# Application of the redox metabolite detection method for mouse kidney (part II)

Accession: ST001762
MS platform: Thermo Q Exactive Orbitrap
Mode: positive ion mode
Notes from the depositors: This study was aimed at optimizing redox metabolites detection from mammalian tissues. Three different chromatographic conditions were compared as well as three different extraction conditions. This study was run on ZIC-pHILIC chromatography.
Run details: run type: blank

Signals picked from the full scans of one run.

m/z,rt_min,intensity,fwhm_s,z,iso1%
149.096,15.61,3.9e4,15,-,-
164.092,15.61,3.0e4,22,-,-
133.101,15.64,5.0e4,51,-,-
174.985,15.64,3.6e4,60,-,-
155.070,15.64,3.6e4,43,-,-
338.342,15.64,3.2e4,21,-,-
133.086,15.66,4.1e4,16,-,-
130.123,15.69,4.9e4,129,-,-
380.337,15.69,4.1e4,25,-,-
279.180,15.69,3.5e4,10,-,-
120.066,15.69,3.4e4,9,-,-
187.097,15.71,4.2e4,24,-,-
235.205,15.71,3.7e4,40,-,-
89.071,15.74,4.8e4,39,-,-
280.984,15.74,4.2e4,42,-,-
216.196,15.74,3.6e4,13,-,-
404.236,15.74,3.6e4,33,-,-
209.190,15.74,3.5e4,16,-,-
181.159,15.74,3.5e4,42,-,-
465.377,15.74,3.3e4,15,-,-
183.174,15.74,3.1e4,16,-,-
482.875,15.76,4.7e4,100,-,-
174.149,15.76,3.4e4,31,-,-
232.154,15.79,3.4e4,12,-,-
377.934,15.79,3.2e4,7,-,-
340.248,15.81,6.5e4,144,-,-
201.160,15.81,6.0e4,241,-,-
144.066,15.81,3.9e4,22,-,-
150.091,15.81,3.7e4,16,-,-
167.143,15.81,3.1e4,15,-,-
201.112,15.81,3.1e4,10,-,-
482.404,15.84,4.1e4,19,-,-
125.107,15.84,3.7e4,36,-,-
652.842,15.86,5.1e4,115,-,-
198.149,15.86,4.3e4,43,-,-
152.071,15.86,3.7e4,19,-,-
237.185,15.86,3.7e4,30,-,-
551.218,15.86,3.5e4,13,-,-
216.123,15.89,4.0e4,30,-,-
208.154,15.89,4.0e4,12,-,-
204.123,15.89,3.3e4,12,-,-
227.164,15.91,4.1e4,67,-,-
468.390,15.91,3.2e4,15,-,-
141.051,15.91,3.0e4,13,-,-
198.112,15.94,6.2e4,252,-,-
324.217,15.94,5.0e4,61,-,-
357.973,15.94,4.6e4,106,-,-
300.201,15.94,3.9e4,16,-,-
211.133,15.94,3.4e4,15,-,-
160.133,15.94,3.4e4,13,-,-
371.982,15.94,3.3e4,15,-,-
296.207,15.94,3.2e4,18,-,-
270.279,15.94,3.1e4,12,-,-
260.149,15.96,5.2e4,242,-,-
212.149,15.96,4.5e4,49,-,-
125.060,15.96,4.5e4,106,-,-
477.919,15.96,4.3e4,58,-,-
259.964,15.96,3.9e4,10,-,-
377.934,15.96,3.8e4,16,-,-
201.148,15.96,3.8e4,16,-,-
245.175,15.96,3.5e4,24,-,-
257.247,15.99,4.7e4,99,-,-
216.196,15.99,3.1e4,7,-,-
145.134,15.99,3.0e4,19,-,-
200.173,16.01,4.2e4,118,-,-
235.206,16.04,3.1e4,15,-,-
283.165,16.04,3.1e4,10,-,-
246.206,16.06,3.8e4,24,-,-
167.143,16.06,3.1e4,7,-,-
164.128,16.11,1.0e5,88,-,-
304.899,16.11,4.3e4,78,-,-
112.076,16.11,4.2e4,55,-,-
131.070,16.11,3.1e4,12,-,-
129.102,16.11,3.1e4,18,-,-
385.061,16.14,3.3e4,10,-,-
290.269,16.14,3.2e4,19,-,-
139.039,16.14,3.2e4,33,-,-
288.253,16.16,5.3e4,33,-,-
204.123,16.16,4.2e4,168,-,-
334.911,16.16,4.1e4,94,-,-
422.868,16.16,3.3e4,10,-,-
251.164,16.16,3.3e4,12,-,-
235.964,16.16,3.1e4,9,-,-
482.405,16.19,4.9e4,111,-,-
236.172,16.19,3.0e4,15,-,-
338.908,16.24,6.4e4,340,-,-
526.431,16.24,4.5e4,25,-,-
464.423,16.24,4.3e4,12,-,-
293.174,16.24,4.1e4,72,-,-
538.840,16.24,3.4e4,10,-,-
250.165,16.24,3.3e4,18,-,-
251.047,16.24,3.0e4,9,-,-
259.190,16.26,4.6e4,55,-,-
336.311,16.26,3.1e4,7,-,-
212.149,16.29,3.6e4,31,-,-
201.149,16.29,3.4e4,12,-,-
284.295,16.29,3.2e4,22,-,-
236.074,16.31,3.4e4,25,-,-
229.086,16.34,4.2e4,13,-,-
246.170,16.34,4.1e4,37,-,-
347.966,16.36,8.7e4,235,-,-
175.119,16.36,5.6e4,66,-,-
300.201,16.36,3.7e4,18,-,-
545.461,16.36,3.5e4,12,-,-
196.170,16.36,3.4e4,24,-,-
206.139,16.36,3.3e4,19,-,-
664.462,16.36,3.2e4,19,-,-
140.107,16.38,3.5e4,13,-,-
224.164,16.38,3.5e4,15,-,-
227.102,16.38,3.4e4,10,-,-
312.944,16.41,5.7e4,241,-,-
237.185,16.41,3.9e4,30,-,-
408.273,16.41,3.5e4,18,-,-
272.258,16.41,3.3e4,19,-,-
516.861,16.43,5.3e4,106,-,-
141.051,16.43,3.9e4,33,-,-
138.055,16.43,3.6e4,9,-,-
556.855,16.46,7.5e4,85,-,-
256.175,16.46,4.6e4,87,-,-
379.900,16.46,4.5e4,129,-,-
313.310,16.46,3.1e4,12,-,-
488.358,16.48,4.7e4,79,-,-
179.128,16.48,4.3e4,121,-,-
166.098,16.48,4.1e4,42,-,-
200.968,16.48,3.7e4,9,-,-
551.218,16.48,3.6e4,18,-,-
117.066,16.48,3.6e4,18,-,-
203.128,16.48,3.4e4,10,-,-
335.945,16.51,8.9e4,183,-,-
329.955,16.51,6.0e4,242,-,-
296.207,16.51,3.2e4,12,-,-
373.945,16.53,1.5e5,353,-,-
376.938,16.53,3.9e4,28,-,-
140.959,16.53,3.9e4,97,-,-
218.936,16.53,3.3e4,9,-,-
83.086,16.53,2.6e4,9,-,-
352.971,16.56,4.8e4,198,-,-
235.206,16.56,4.4e4,21,-,-
238.165,16.56,4.3e4,120,-,-
290.269,16.56,3.7e4,30,-,-
133.101,16.56,3.5e4,12,-,-
252.180,16.56,3.5e4,19,-,-
380.337,16.56,3.4e4,12,-,-
415.917,16.56,3.2e4,24,-,-
223.980,16.56,3.2e4,18,-,-
151.075,16.58,4.0e4,45,-,-
321.914,16.58,2.8e4,9,-,-
412.888,16.61,4.0e4,43,-,-
220.199,16.61,3.0e4,9,-,-
257.967,16.63,2.4e5,389,-,-
375.937,16.63,2.3e5,184,-,-
280.983,16.63,4.9e4,156,-,-
832.240,16.63,3.5e4,10,-,-
153.131,16.63,3.2e4,18,-,-
279.180,16.63,3.1e4,12,-,-
377.934,16.66,4.3e4,30,-,-
554.815,16.66,4.1e4,19,-,-
206.139,16.66,3.1e4,16,-,-
367.911,16.66,3.0e4,7,-,-
167.143,16.71,3.7e4,18,-,-
160.097,16.71,3.6e4,16,-,-
197.117,16.71,3.5e4,25,-,-
352.921,16.73,2.0e5,275,-,-
424.363,16.73,3.8e4,48,-,-
311.945,16.76,3.1e5,392,-,-
347.981,16.76,7.1e4,103,-,-
293.934,16.76,5.8e4,210,-,-
394.352,16.76,4.2e4,15,-,-
125.107,16.76,3.6e4,25,-,-
144.066,16.76,3.3e4,13,-,-
136.076,16.78,4.6e4,36,-,-
293.174,16.78,4.3e4,48,-,-
246.206,16.78,3.9e4,39,-,-
255.232,16.78,3.7e4,55,-,-
146.081,16.78,3.5e4,18,-,-
155.070,16.78,3.5e4,18,-,-
133.101,16.78,3.4e4,9,-,-
152.016,16.81,3.7e4,21,-,-
300.202,16.81,3.4e4,10,-,-
174.149,16.81,3.2e4,27,-,-
181.939,16.83,1.1e5,37,-,-
223.980,16.83,4.8e4,16,-,-
498.848,16.83,3.6e4,21,-,-
371.982,16.83,3.5e4,13,-,-
139.039,16.83,3.2e4,18,-,-
145.134,16.83,3.2e4,18,-,-
196.118,16.83,3.2e4,37,-,-
284.294,16.83,3.1e4,9,-,-
139.018,16.88,6.1e4,120,-,-
259.916,16.88,5.9e4,45,-,-
229.143,16.88,4.0e4,15,-,-
496.871,16.88,4.0e4,99,-,-
181.159,16.88,3.9e4,52,-,-
151.075,16.88,3.5e4,22,-,-
193.134,16.88,3.3e4,21,-,-
316.188,16.91,5.5e4,238,-,-
275.978,16.93,7.4e4,320,-,-
122.096,16.93,4.2e4,51,-,-
259.190,16.93,4.2e4,57,-,-
183.939,16.93,4.1e4,12,-,-
